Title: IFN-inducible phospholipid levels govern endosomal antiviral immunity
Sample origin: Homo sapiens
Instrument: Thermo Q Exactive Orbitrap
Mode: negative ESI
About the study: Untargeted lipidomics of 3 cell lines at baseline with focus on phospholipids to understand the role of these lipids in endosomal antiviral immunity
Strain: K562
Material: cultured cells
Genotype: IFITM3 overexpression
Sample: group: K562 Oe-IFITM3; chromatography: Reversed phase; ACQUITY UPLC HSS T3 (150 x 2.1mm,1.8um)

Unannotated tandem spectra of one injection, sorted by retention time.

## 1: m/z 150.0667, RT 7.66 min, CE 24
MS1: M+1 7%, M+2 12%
	[143.814,244]
	[118.899,999]
	[65.997,592]
	[65.013,549]
	[61.987,348]
	[57.974,251]

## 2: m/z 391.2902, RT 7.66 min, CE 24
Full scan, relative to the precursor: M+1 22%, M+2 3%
	[343.168,14]
	[331.269,30]
	[60.016,17]
	[59.013,999]

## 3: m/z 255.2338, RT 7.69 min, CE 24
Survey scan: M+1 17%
	[255.233,999]
	[253.218,17]

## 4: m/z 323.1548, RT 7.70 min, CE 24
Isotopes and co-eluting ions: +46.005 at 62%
	[323.156,999]
	[241.044,268]
	[191.057,351]
	[130.553,237]
	[89.174,200]
	[75.410,209]
	[67.829,193]
	[67.187,201]

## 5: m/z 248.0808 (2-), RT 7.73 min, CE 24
	[363.951,171]
	[271.457,150]
	[260.713,142]
	[248.081,999]
	[185.247,130]
	[159.843,123]
	[139.655,135]
	[102.152,129]
	[91.652,121]
	[75.765,140]

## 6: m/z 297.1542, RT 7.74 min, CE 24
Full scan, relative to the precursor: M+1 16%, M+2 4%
	[297.154,999]
	[61.987,29]

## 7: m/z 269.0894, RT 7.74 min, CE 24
	[267.234,365]
	[237.872,345]
	[236.871,214]
	[59.012,999]
	[59.010,137]

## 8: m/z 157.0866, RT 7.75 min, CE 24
	[157.086,172]
	[116.928,76]
	[115.920,999]
	[113.925,277]
	[113.096,67]
	[100.932,294]
	[99.925,62]
	[98.938,84]
	[59.012,74]
	[57.974,107]

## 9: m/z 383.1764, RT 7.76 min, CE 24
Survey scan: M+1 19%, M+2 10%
	[324.153,144]
	[323.154,408]
	[296.545,116]
	[117.204,87]
	[112.551,97]
	[78.319,104]
	[68.612,91]
	[66.648,96]
	[59.013,999]
	[54.237,80]

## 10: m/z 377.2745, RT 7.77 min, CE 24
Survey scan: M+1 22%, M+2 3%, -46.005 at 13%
	[251.028,857]
	[212.962,927]
	[193.189,839]
	[144.999,999]
	[73.932,824]
	[51.962,714]

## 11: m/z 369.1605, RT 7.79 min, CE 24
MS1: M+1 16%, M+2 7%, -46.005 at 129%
	[192.902,808]
	[92.073,999]
	[84.589,713]
	[68.663,713]
	[64.247,762]
	[53.280,614]

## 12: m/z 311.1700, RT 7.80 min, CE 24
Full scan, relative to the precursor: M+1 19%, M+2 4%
	[311.170,999]
	[183.014,15]

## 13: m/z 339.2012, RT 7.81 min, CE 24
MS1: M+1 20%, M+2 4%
	[339.201,999]
	[293.127,11]
	[245.186,10]
	[240.140,11]
	[183.013,10]
	[168.178,10]

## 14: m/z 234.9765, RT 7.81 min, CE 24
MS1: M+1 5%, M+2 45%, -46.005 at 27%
	[233.156,27]
	[207.952,49]
	[191.984,72]
	[148.937,19]
	[60.016,22]
	[59.013,999]
	[54.005,15]
	[52.083,14]

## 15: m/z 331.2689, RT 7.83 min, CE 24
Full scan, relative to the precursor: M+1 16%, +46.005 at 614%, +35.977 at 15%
	[331.269,999]
	[311.310,279]
	[142.134,244]
	[114.968,227]
	[78.046,243]
	[62.974,180]
	[61.987,200]
	[56.010,212]

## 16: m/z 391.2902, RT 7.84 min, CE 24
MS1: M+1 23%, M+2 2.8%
	[298.703,14]
	[290.708,15]
	[274.725,12]
	[114.021,15]
	[60.083,11]
	[60.016,19]
	[59.013,999]

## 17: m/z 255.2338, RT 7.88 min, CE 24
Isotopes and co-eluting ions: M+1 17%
	[255.233,999]
	[253.218,17]

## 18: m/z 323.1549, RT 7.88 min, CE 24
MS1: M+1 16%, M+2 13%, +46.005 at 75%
	[323.152,999]
	[301.954,180]
	[223.208,189]
	[220.183,160]
	[191.057,405]
	[71.054,145]

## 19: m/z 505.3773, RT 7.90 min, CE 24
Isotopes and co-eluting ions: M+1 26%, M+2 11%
	[459.899,242]
	[449.000,217]
	[107.894,263]
	[95.869,218]
	[86.934,205]
	[59.012,999]
	[57.899,232]

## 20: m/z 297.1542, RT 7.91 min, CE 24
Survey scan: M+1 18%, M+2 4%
	[297.154,999]
	[295.228,28]
	[71.896,25]
	[71.085,23]
	[58.961,18]

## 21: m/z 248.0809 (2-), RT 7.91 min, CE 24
	[248.081,999]
	[131.777,113]
	[79.194,110]
	[63.330,103]
	[61.987,109]
	[61.840,110]
	[56.708,106]
	[56.693,92]
	[54.158,90]
	[50.052,90]

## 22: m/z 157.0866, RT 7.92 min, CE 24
	[157.086,171]
	[116.928,40]
	[115.920,999]
	[113.925,267]
	[113.096,65]
	[100.932,266]
	[99.924,44]
	[98.938,73]
	[59.012,83]
	[57.974,87]

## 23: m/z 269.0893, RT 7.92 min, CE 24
	[267.234,406]
	[237.872,221]
	[132.880,161]
	[118.909,175]
	[59.013,999]

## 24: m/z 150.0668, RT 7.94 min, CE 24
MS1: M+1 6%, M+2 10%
	[150.067,377]
	[136.015,790]
	[118.899,999]
	[107.049,308]
	[92.024,465]
	[65.997,793]
	[65.013,706]
	[63.991,269]
	[57.974,279]
	[56.987,257]

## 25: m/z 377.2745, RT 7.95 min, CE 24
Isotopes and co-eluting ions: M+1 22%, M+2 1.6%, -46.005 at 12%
	[262.822,999]
	[202.628,958]
	[194.289,933]
	[163.731,816]
	[121.485,924]
	[101.077,957]
	[57.296,858]

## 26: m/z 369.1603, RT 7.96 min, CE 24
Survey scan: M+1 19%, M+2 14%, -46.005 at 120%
	[311.169,999]
	[206.408,868]
	[135.971,798]
	[98.938,890]
	[90.621,858]
	[81.163,754]
	[80.162,716]
	[78.853,669]

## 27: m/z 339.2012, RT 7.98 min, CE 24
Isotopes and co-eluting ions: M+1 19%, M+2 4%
	[339.201,999]
	[335.808,11]
	[244.925,10]
	[123.042,10]

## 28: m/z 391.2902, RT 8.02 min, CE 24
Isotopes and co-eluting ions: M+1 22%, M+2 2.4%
	[249.786,13]
	[238.245,11]
	[175.087,12]
	[135.097,13]
	[104.071,11]
	[60.016,25]
	[59.013,999]

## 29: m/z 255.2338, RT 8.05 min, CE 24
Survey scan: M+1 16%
	[255.234,999]
	[253.217,62]

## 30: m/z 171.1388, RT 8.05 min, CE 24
	[171.139,999]
	[168.989,121]
	[164.005,78]
	[154.946,128]
	[127.112,373]
	[127.075,143]
	[89.023,195]
	[61.987,118]

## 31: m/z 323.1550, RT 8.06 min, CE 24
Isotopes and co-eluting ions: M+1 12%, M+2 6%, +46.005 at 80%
	[323.154,999]
	[314.199,175]
	[251.944,190]
	[206.952,182]
	[191.056,362]
	[61.987,213]

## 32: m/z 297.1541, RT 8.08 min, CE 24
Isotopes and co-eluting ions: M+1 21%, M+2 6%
	[297.154,999]
	[152.006,25]
	[127.982,26]
	[92.074,43]
	[66.966,26]
	[61.957,20]

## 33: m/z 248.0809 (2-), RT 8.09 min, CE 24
	[310.411,161]
	[248.081,999]
	[231.028,158]
	[110.365,147]
	[105.664,160]
	[82.882,147]
	[65.274,128]
	[61.511,120]

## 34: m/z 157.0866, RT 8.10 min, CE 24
	[157.086,199]
	[116.928,49]
	[115.920,999]
	[113.925,251]
	[113.096,57]
	[100.933,323]
	[98.938,86]
	[89.023,43]
	[59.012,64]
	[57.974,58]

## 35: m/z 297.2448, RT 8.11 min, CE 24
	[297.245,999]
	[79.979,192]
	[55.907,161]

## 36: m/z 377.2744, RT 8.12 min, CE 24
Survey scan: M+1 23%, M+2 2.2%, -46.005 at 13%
	[317.106,987]
	[184.908,883]
	[178.933,999]
	[160.169,927]
	[76.012,837]

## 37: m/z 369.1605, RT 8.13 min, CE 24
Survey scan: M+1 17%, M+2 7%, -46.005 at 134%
	[364.656,999]
	[217.510,948]
	[175.362,797]
	[167.536,952]
	[155.563,777]
	[102.960,784]
	[89.712,935]
	[52.992,622]
	[50.777,779]

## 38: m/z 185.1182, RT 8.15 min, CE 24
	[185.118,999]
	[183.140,243]
	[116.927,289]
	[115.920,313]
	[89.991,180]
	[83.024,208]
	[65.967,217]

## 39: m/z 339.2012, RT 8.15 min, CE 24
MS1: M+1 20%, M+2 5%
	[339.201,999]
	[309.786,14]
	[183.012,17]
	[159.845,11]
	[113.085,10]

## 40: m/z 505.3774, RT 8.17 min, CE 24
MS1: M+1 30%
	[305.200,209]
	[240.824,218]
	[80.060,168]
	[61.987,179]
	[59.013,999]

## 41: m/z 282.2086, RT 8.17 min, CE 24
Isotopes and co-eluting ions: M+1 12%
	[282.209,999]
	[97.016,399]
	[61.987,232]
	[57.949,280]

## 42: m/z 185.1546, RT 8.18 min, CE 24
	[185.154,999]
	[183.139,92]
	[143.833,113]
	[116.927,177]
	[115.920,242]
	[111.860,91]
	[82.004,94]
	[66.961,99]
	[61.987,96]
	[59.012,136]

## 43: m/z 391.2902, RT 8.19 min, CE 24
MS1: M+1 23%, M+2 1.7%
	[186.826,10]
	[156.078,10]
	[60.016,20]
	[59.013,999]

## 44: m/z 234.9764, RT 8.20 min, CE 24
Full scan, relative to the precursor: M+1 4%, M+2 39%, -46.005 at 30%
	[234.977,42]
	[207.953,48]
	[198.867,22]
	[191.984,64]
	[191.945,21]
	[190.986,25]
	[175.962,22]
	[151.056,22]
	[88.029,20]
	[59.013,999]

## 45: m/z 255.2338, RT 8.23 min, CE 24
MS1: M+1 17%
	[255.233,999]
	[253.217,54]

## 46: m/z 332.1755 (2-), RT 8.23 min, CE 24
	[356.537,300]
	[332.175,999]
	[219.368,245]
	[128.616,240]
	[95.055,270]
	[85.003,219]
	[70.066,224]
	[69.735,212]

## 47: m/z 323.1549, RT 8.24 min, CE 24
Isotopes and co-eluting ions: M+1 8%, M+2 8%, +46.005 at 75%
	[323.152,999]
	[280.855,169]
	[191.056,220]
	[83.068,146]
	[78.887,139]
	[66.942,151]
	[58.031,139]

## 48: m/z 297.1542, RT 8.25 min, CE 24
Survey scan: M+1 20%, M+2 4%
	[297.154,999]
	[53.062,22]

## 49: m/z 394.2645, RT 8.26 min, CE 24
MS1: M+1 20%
	[325.186,79]
	[311.169,125]
	[215.958,78]
	[61.987,309]
	[60.016,128]
	[59.013,999]

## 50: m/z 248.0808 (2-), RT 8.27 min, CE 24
	[466.152,137]
	[336.392,150]
	[330.947,145]
	[304.302,145]
	[291.419,136]
	[248.081,999]
	[132.095,134]
	[92.075,301]
	[74.136,129]
	[64.714,128]

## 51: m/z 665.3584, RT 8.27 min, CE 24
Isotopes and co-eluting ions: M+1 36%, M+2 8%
	[665.355,999]
	[660.852,385]
	[617.710,329]
	[311.961,299]
	[248.845,296]
	[222.085,284]
	[92.074,374]
	[80.018,261]

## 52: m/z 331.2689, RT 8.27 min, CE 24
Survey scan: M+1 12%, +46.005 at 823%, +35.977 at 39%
	[331.270,999]
	[309.804,315]
	[173.113,268]
	[134.139,275]
	[107.977,257]
	[75.987,256]

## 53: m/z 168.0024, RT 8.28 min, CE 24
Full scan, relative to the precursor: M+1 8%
	[125.096,197]
	[83.024,999]
	[64.952,143]
	[61.987,815]
	[59.013,169]

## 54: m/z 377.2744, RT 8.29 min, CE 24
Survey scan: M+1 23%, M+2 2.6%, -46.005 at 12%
	[314.295,784]
	[250.989,840]
	[179.381,999]
	[102.754,973]
	[93.738,833]
	[83.358,783]
	[79.726,812]
	[72.555,846]
	[57.350,796]
	[51.302,783]

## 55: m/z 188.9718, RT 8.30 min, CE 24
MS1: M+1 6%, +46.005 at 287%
	[160.976,999]
	[159.015,141]
	[121.029,154]
	[61.987,143]

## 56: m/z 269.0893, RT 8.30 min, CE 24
	[267.234,287]
	[237.871,222]
	[236.870,194]
	[195.998,146]
	[187.201,181]
	[59.013,999]

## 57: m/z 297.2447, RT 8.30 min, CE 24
	[297.244,999]
	[231.062,183]

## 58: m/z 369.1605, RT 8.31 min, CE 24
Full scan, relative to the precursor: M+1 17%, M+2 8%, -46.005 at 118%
	[155.984,999]
	[80.093,702]
	[75.942,813]
	[61.987,881]

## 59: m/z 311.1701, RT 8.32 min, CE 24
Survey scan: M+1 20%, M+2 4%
	[311.169,999]
	[183.012,19]

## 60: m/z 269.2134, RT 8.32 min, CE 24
	[269.213,999]
	[267.235,239]
	[237.872,163]
	[211.824,120]
	[59.013,538]
	[54.998,97]

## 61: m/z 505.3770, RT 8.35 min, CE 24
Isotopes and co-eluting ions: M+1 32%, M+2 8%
	[352.193,204]
	[348.401,215]
	[239.980,212]
	[59.013,999]

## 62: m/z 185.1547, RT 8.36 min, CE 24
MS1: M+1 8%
	[185.154,999]
	[162.178,117]
	[116.927,179]
	[115.920,331]
	[83.049,120]
	[59.013,106]
	[57.033,105]

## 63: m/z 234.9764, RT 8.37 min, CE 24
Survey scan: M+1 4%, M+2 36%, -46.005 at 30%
	[233.156,28]
	[208.952,25]
	[207.953,39]
	[191.984,69]
	[190.985,45]
	[78.920,18]
	[64.970,20]
	[59.013,999]

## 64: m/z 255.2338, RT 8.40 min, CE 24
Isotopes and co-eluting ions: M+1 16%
	[255.233,999]
	[253.217,27]

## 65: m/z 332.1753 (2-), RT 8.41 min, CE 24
	[611.598,170]
	[536.329,153]
	[516.182,144]
	[332.175,999]
	[172.081,139]
	[137.594,141]
	[103.205,153]
	[94.337,150]
	[76.386,142]
	[51.962,167]

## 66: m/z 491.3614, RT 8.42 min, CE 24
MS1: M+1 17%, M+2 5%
	[263.484,896]
	[203.540,877]
	[139.758,899]
	[117.848,839]
	[94.978,999]
	[77.416,903]
	[56.590,772]
	[54.103,826]
	[50.195,869]

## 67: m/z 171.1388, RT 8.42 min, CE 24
	[171.139,999]
	[156.913,86]
	[154.947,209]
	[153.091,96]
	[134.865,128]
	[127.112,459]
	[98.024,82]
	[89.023,195]
	[79.087,79]
	[61.987,172]

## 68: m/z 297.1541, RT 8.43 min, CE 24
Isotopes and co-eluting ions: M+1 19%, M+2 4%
	[297.154,999]
	[261.773,27]
	[231.014,28]
	[123.103,21]
	[55.046,17]
	[50.071,17]

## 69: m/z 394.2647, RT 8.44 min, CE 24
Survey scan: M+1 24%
	[325.186,94]
	[311.170,165]
	[261.775,93]
	[163.921,79]
	[61.987,288]
	[59.012,999]

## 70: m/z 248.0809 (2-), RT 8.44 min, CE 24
	[450.262,161]
	[253.512,126]
	[248.081,999]
	[131.069,125]
	[92.713,121]
	[91.819,116]
	[76.947,123]
	[73.368,116]
	[61.987,174]
	[52.362,102]

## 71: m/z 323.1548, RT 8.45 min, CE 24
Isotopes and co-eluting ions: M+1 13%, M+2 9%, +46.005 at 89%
	[323.152,999]
	[279.864,225]
	[191.056,442]
	[61.987,167]

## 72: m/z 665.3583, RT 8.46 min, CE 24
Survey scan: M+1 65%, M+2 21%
	[665.355,999]
	[525.828,290]
	[343.784,311]
	[336.102,368]
	[195.858,325]
	[195.079,306]
	[114.047,258]

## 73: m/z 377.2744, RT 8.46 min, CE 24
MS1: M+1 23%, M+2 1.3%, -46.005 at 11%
	[283.441,855]
	[280.524,826]
	[221.546,999]
	[203.488,806]
	[148.583,815]
	[102.070,855]
	[77.802,675]
	[72.222,666]
	[61.987,879]
	[58.770,694]

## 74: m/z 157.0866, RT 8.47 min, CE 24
	[157.086,125]
	[116.927,50]
	[115.920,999]
	[113.925,234]
	[105.076,21]
	[100.933,284]
	[98.938,70]
	[89.023,46]
	[59.013,52]
	[57.974,50]

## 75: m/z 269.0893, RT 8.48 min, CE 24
	[267.234,387]
	[183.976,172]
	[137.068,152]
	[59.012,999]

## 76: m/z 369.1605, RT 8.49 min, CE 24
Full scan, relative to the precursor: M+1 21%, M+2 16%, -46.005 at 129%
	[297.146,853]
	[275.687,755]
	[186.070,812]
	[165.667,808]
	[127.448,790]
	[85.244,999]
	[74.828,770]
	[73.943,752]
	[56.611,722]
	[51.438,723]

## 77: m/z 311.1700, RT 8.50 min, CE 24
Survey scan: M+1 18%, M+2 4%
	[311.170,999]
	[304.969,10]
	[245.806,10]
	[183.012,14]
	[109.092,11]
	[64.926,9]
	[61.987,11]
	[53.953,9]

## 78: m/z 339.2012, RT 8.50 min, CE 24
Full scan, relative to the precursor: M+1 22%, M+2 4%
	[339.201,999]
	[213.880,14]
	[210.856,10]
	[139.144,11]
	[81.113,10]
	[64.957,10]
	[61.987,11]

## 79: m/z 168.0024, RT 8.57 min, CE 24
	[153.985,199]
	[83.024,999]
	[72.018,137]
	[62.031,147]
	[61.987,898]

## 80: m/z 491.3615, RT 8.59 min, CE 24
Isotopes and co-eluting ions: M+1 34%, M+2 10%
	[417.668,999]
	[145.987,879]
	[84.919,949]
	[83.903,909]
	[70.044,771]

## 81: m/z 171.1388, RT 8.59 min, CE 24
	[171.139,999]
	[169.086,105]
	[168.990,119]
	[154.947,137]
	[153.091,118]
	[127.112,264]
	[125.891,168]
	[125.096,104]
	[92.076,101]
	[89.023,123]

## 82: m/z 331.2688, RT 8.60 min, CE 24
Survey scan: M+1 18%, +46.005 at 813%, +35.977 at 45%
	[331.268,999]
	[314.225,201]
	[305.210,222]
	[96.952,167]
	[84.957,170]
	[65.071,150]

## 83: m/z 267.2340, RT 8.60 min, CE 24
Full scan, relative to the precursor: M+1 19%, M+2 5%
	[267.234,999]
	[265.148,291]
	[264.899,111]
	[234.874,150]
	[81.912,93]
	[52.908,92]

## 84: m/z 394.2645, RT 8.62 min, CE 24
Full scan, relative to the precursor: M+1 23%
	[311.169,86]
	[261.034,75]
	[225.842,65]
	[202.884,72]
	[144.885,68]
	[126.929,76]
	[110.150,60]
	[61.987,281]
	[60.016,112]
	[59.012,999]

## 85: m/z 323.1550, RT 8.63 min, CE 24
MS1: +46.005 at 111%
	[323.158,999]
	[164.079,307]
	[112.069,336]
	[89.104,290]

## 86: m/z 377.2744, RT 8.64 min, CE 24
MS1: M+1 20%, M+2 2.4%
	[306.240,892]
	[291.069,999]
	[211.803,829]
	[92.354,838]
	[88.705,907]
	[70.527,761]
	[55.215,747]

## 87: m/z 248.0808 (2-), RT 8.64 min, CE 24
	[385.264,123]
	[329.716,122]
	[266.497,152]
	[248.080,999]
	[88.267,111]
	[66.545,105]
	[61.987,214]
	[55.079,99]

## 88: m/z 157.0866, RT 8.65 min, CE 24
	[157.086,189]
	[115.920,999]
	[113.925,187]
	[113.096,50]
	[100.932,287]
	[99.925,41]
	[98.938,78]
	[89.023,41]
	[59.012,105]
	[57.974,62]

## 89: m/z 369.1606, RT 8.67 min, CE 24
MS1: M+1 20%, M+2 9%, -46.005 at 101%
	[313.587,928]
	[263.175,907]
	[99.183,989]
	[79.857,999]
	[73.064,815]
	[68.114,779]
	[61.987,847]
	[58.843,751]

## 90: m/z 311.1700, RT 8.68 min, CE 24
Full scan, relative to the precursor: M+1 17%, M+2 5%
	[311.170,999]
	[280.010,11]
	[183.013,15]
	[92.073,12]

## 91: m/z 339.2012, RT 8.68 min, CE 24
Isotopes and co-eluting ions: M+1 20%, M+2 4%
	[339.201,999]
	[334.242,14]
	[187.075,11]
	[105.062,9]
	[92.077,11]
	[51.040,8]

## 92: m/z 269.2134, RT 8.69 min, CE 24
	[269.213,999]
	[267.233,433]
	[214.108,136]
	[186.154,110]
	[60.991,94]
	[59.013,817]

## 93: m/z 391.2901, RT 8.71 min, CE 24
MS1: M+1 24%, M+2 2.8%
	[331.268,23]
	[92.073,14]
	[60.016,20]
	[59.013,999]

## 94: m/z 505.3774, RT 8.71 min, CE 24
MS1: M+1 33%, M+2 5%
	[442.943,134]
	[155.144,142]
	[134.953,136]
	[92.076,122]
	[61.986,101]
	[59.013,999]
	[54.984,110]

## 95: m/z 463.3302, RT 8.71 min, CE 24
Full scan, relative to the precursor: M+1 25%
	[316.127,266]
	[266.329,216]
	[211.938,219]
	[146.966,225]
	[110.981,200]
	[108.032,217]
	[61.987,713]
	[59.012,999]
	[54.050,202]

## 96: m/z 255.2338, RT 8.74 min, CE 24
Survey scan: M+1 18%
	[255.233,999]
	[253.218,16]

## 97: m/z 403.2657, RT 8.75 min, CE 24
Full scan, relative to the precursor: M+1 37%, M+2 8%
	[403.266,999]
	[120.100,98]
	[61.987,137]

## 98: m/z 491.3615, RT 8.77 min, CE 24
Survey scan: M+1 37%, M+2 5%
	[452.679,987]
	[325.184,999]
	[311.173,891]
	[163.881,957]
	[110.113,848]

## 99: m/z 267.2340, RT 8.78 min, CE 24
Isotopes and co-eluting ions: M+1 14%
	[267.233,999]
	[265.149,257]
	[234.929,96]
	[234.873,106]
	[176.885,90]
	[114.917,81]
	[85.059,90]
	[79.062,83]
	[63.075,71]
	[58.049,74]

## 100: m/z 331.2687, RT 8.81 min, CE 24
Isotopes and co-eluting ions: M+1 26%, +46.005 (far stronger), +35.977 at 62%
	[331.269,999]
	[323.049,222]
	[237.062,195]
	[173.947,215]
	[129.152,215]
	[100.138,198]
	[92.076,270]
	[87.041,171]

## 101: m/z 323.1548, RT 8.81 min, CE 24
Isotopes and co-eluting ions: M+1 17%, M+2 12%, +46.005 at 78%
	[323.158,999]
	[191.057,282]
	[141.025,233]
	[78.893,216]
	[56.087,193]

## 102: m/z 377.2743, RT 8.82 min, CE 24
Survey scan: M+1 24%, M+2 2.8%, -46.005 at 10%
	[288.818,843]
	[212.950,999]
	[154.029,685]
	[71.024,723]
	[70.903,761]
	[65.889,686]
	[54.066,654]

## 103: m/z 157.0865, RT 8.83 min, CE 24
	[157.086,171]
	[116.927,57]
	[115.920,999]
	[113.925,234]
	[113.096,60]
	[100.933,310]
	[99.924,39]
	[98.938,88]
	[59.012,70]
	[57.974,61]

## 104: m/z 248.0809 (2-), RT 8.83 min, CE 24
	[278.349,117]
	[248.081,999]
	[190.470,108]
	[184.001,130]
	[134.881,94]
	[97.867,114]
	[65.221,89]
	[62.397,97]
	[61.987,144]
	[57.382,83]

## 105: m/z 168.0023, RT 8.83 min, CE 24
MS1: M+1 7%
	[151.931,191]
	[103.888,149]
	[90.108,155]
	[83.024,999]
	[68.994,224]
	[61.987,719]
	[60.919,139]

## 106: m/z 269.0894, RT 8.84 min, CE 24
	[267.234,999]
	[220.161,122]
	[102.117,132]
	[59.013,803]

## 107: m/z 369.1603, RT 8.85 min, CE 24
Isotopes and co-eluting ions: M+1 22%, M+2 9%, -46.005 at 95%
	[348.697,659]
	[315.138,719]
	[281.162,664]
	[92.075,999]

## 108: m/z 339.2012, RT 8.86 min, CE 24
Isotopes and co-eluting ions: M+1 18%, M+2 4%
	[339.201,999]
	[101.881,10]
	[67.301,10]
	[62.621,11]

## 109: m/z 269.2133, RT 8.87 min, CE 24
	[269.213,999]
	[267.233,617]
	[261.321,126]
	[59.012,742]
	[54.044,85]

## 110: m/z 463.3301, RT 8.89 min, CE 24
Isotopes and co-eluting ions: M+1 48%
	[328.070,188]
	[286.736,203]
	[156.043,188]
	[112.896,163]
	[61.987,740]
	[59.013,999]

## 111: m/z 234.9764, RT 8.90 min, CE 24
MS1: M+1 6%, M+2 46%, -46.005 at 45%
	[234.977,39]
	[224.996,27]
	[207.953,34]
	[191.984,66]
	[145.126,25]
	[142.893,23]
	[59.013,999]

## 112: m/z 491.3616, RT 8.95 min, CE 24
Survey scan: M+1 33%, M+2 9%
	[457.732,999]
	[311.169,923]
	[228.113,951]
	[129.939,854]
	[59.975,741]
	[59.960,717]

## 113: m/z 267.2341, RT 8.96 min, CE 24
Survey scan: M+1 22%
	[267.233,999]
	[265.149,290]
	[160.110,147]
	[100.862,151]
	[92.075,282]

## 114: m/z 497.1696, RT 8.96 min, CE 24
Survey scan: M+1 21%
	[497.167,999]
	[378.518,497]
	[362.212,467]
	[279.578,440]
	[186.479,476]
	[99.774,466]
	[81.330,439]
	[74.055,490]
	[51.577,341]

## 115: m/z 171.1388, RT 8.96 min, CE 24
	[171.139,999]
	[168.837,209]
	[154.947,127]
	[136.143,93]
	[134.864,117]
	[127.112,396]
	[125.892,248]
	[89.023,217]
	[61.987,125]
	[59.012,113]

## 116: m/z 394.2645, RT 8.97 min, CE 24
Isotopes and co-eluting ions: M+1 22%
	[325.185,119]
	[311.169,125]
	[61.987,287]
	[60.016,106]
	[59.012,999]
	[58.077,75]

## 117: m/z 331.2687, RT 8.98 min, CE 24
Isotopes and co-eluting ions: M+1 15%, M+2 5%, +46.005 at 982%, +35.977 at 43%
	[331.270,999]
	[287.114,173]
	[219.833,181]
	[92.074,215]

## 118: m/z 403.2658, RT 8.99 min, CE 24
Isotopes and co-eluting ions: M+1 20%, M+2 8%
	[403.264,999]
	[265.136,178]
	[251.055,155]
	[230.846,142]
	[97.894,159]
	[74.966,131]
	[70.893,122]
	[61.987,142]
	[58.960,115]
